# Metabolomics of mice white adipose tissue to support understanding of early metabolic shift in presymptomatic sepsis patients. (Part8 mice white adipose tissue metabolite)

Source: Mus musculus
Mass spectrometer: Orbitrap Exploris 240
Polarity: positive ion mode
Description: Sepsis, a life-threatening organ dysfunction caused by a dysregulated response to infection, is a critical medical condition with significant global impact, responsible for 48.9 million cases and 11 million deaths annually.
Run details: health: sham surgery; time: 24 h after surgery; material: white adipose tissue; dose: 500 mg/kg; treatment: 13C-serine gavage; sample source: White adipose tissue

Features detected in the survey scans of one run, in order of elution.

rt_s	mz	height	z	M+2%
6	130.963	1.1e5	-	-
6	278.889	8.4e4	-	-
7	103.979	7.1e4	-	-
8	485.811	7.5e4	-	-
9	104.963	3.0e5	-	-
9	281.912	7.2e4	-	-
10	191.972	2.9e5	-	-
11	97.966	1.0e5	-	-
12	79.956	4.3e5	-	-
12	80.049	4.2e5	1	-
12	81.954	2.0e5	-	-
12	98.980	9.3e4	-	-
13	173.029	2.5e5	-	-
13	96.982	2.0e5	-	-
13	417.840	1.8e5	-	-
15	403.860	9.2e4	1	15
15	158.017	8.3e4	-	-
17	150.969	6.4e5	-	-
18	157.018	8.2e4	-	-
19	159.013	7.7e5	1	-
20	430.823	8.1e4	-	-
22	429.824	1.3e5	-	-
23	433.818	9.3e4	1	-
25	431.819	5.2e5	1	-
25	258.901	9.1e4	-	-
27	132.958	7.1e5	-	-
27	418.811	1.2e5	-	-
28	114.066	6.7e4	-	-
34	400.800	2.0e5	-	-
36	118.966	1.6e5	-	-
37	462.825	3.4e5	-	-
38	460.830	8.1e4	-	-
39	88.076	2.6e5	-	-
39	172.992	1.9e5	-	-
39	480.836	1.2e5	-	-
45	176.972	1.8e5	-	-
45	484.828	1.3e5	-	-
45	282.883	1.1e5	-	-
45	90.971	1.0e5	-	-
45	463.808	8.3e4	-	-
45	467.801	6.9e4	-	-
46	89.964	7.2e5	1	-
46	135.969	4.0e5	-	-
46	137.970	8.5e4	-	-
47	264.873	3.2e5	-	-
47	263.889	2.5e5	1	-
47	115.963	1.0e5	-	-
47	281.899	8.1e4	-	-
53	118.086	7.9e5	-	-
55	305.148	7.2e5	1	35
55	265.145	5.3e5	1	44
55	73.969	3.4e5	-	-
55	85.089	1.0e5	-	-
55	451.078	6.8e4	-	-
55	293.119	4.6e5	1	51
55	303.148	4.5e5	1	-
55	204.220	3.3e5	1	-
55	112.112	2.6e5	-	-
55	217.239	2.0e5	-	-
55	297.115	1.2e5	-	-
55	449.078	1.1e5	-	-
55	259.143	9.8e4	-	-
55	329.096	8.1e4	-	-
56	80.049	3.0e5	-	-
57	72.961	7.5e4	-	-
57	75.092	2.4e5	-	-
57	147.163	1.4e5	-	-
57	246.090	1.2e5	-	-
58	248.090	3.1e5	1	42
58	208.087	3.1e5	1	45
58	162.956	1.2e5	-	-
58	160.181	6.7e4	-	-
59	118.943	8.1e4	-	-
60	84.959	5.9e5	1	5
61	148.976	6.9e5	-	-
61	232.928	6.6e5	-	-
61	216.951	6.3e5	1	11
61	102.970	6.2e5	-	-
61	248.900	5.7e5	1	6
61	86.993	5.0e5	1	14
61	116.986	4.8e5	-	-
61	101.008	4.5e5	1	13
61	105.003	3.7e5	1	16
61	214.918	3.6e5	-	-
61	234.961	3.5e5	-	-
61	132.998	3.0e5	1	51
61	250.940	2.0e5	-	-
61	230.890	2.0e5	-	-
61	218.984	1.6e5	-	-
61	458.856	1.2e5	-	-
61	121.016	1.2e5	-	-
61	114.988	1.2e5	-	-
61	362.885	1.1e5	-	-
61	68.982	1.1e5	-	-
61	151.009	1.1e5	-	-
61	249.949	1.1e5	-	-
61	474.830	1.1e5	-	-
61	346.908	1.0e5	-	-
61	120.020	1.0e5	-	-
61	88.953	1.0e5	-	-
61	490.807	9.1e4	-	-
61	378.858	8.3e4	-	-
61	147.014	8.2e4	-	-
61	86.009	8.1e4	-	-
61	120.981	7.3e4	-	-
61	218.186	7.3e4	-	-
61	137.029	7.1e4	-	-
61	198.940	6.6e4	-	-
62	89.107	2.2e5	-	-
62	232.923	9.9e4	1	21
62	266.911	9.9e4	-	-
62	166.986	8.8e4	-	-
62	125.953	8.0e4	-	-
62	247.916	7.2e4	-	-
64	115.087	8.3e4	-	-
64	261.037	4.5e5	-	-
64	134.069	3.8e5	-	-
64	288.922	2.4e5	-	-
64	113.084	1.9e5	-	-
64	220.935	1.6e5	-	-
64	325.092	1.4e5	-	-
64	155.079	1.2e5	-	-
64	168.919	9.7e4	-	-
65	191.077	6.4e5	-	-
65	304.894	6.0e5	-	-
65	169.095	5.8e5	-	-
65	207.051	4.9e5	-	-
65	320.868	3.8e5	-	-
65	236.907	3.5e5	-	-
65	305.001	3.0e5	-	-
65	83.060	2.7e5	-	-
65	298.187	2.5e5	-	-
65	177.061	2.1e5	-	-
65	156.042	1.9e5	-	-
65	372.882	1.5e5	-	-
65	185.069	1.1e5	-	-
65	326.983	9.7e4	-	-
65	140.068	9.6e4	-	-
66	196.878	7.3e5	-	-
66	120.966	4.7e5	-	-
66	98.984	2.3e5	-	-
66	320.975	1.7e5	-	-
66	182.902	1.5e5	-	-
66	262.907	1.3e5	-	-
66	84.911	1.2e5	-	-
66	174.896	1.2e5	-	-
66	225.016	1.2e5	-	-
66	124.937	1.1e5	-	-
66	324.213	7.1e4	-	-
66	283.019	6.9e5	1	-
66	164.008	2.8e5	-	-
66	185.990	2.3e5	-	-
66	298.993	2.0e5	-	-
66	297.035	1.3e5	-	-
67	142.026	5.1e5	-	-
67	253.008	3.9e5	-	-
67	243.026	3.8e5	-	-
67	275.053	3.0e5	-	-
67	116.071	2.8e5	-	-
67	109.028	2.5e5	-	-
67	133.097	2.4e5	-	-
67	213.016	7.7e4	-	-
68	161.128	7.7e5	-	-
68	130.086	7.5e5	1	-
68	185.960	7.1e5	-	-
68	88.039	6.4e5	-	-
68	87.055	3.2e5	-	-
68	97.028	2.9e5	-	-
68	155.043	2.7e5	-	-
68	116.034	2.7e5	-	-
68	173.021	2.1e5	-	-
68	74.024	1.9e5	-	-
68	231.026	1.6e5	-	-
68	84.081	1.5e5	-	-
68	181.071	1.4e5	-	-
68	144.102	1.3e5	-	-
68	107.930	1.3e5	-	-
68	127.039	1.3e5	-	-
68	218.150	8.8e4	-	-
68	213.098	8.6e4	-	-
68	252.144	7.2e4	-	-
68	346.912	7.1e5	-	-
68	344.915	6.7e5	-	-
68	222.029	5.1e5	-	-
68	398.033	5.0e5	-	-
68	191.139	4.5e5	-	-
68	163.978	4.3e5	-	-
68	325.001	3.4e5	-	-
68	331.070	2.8e5	-	-
68	523.048	2.7e5	-	-
68	304.956	2.3e5	-	-
68	273.019	2.3e5	-	-
68	127.021	2.1e5	-	-
68	262.051	1.9e5	-	-
68	312.932	1.4e5	-	-
68	253.032	1.1e5	-	-
68	326.938	1.0e5	-	-
68	127.019	8.7e4	-	-
68	324.045	8.4e4	-	-
68	143.048	7.6e4	-	-
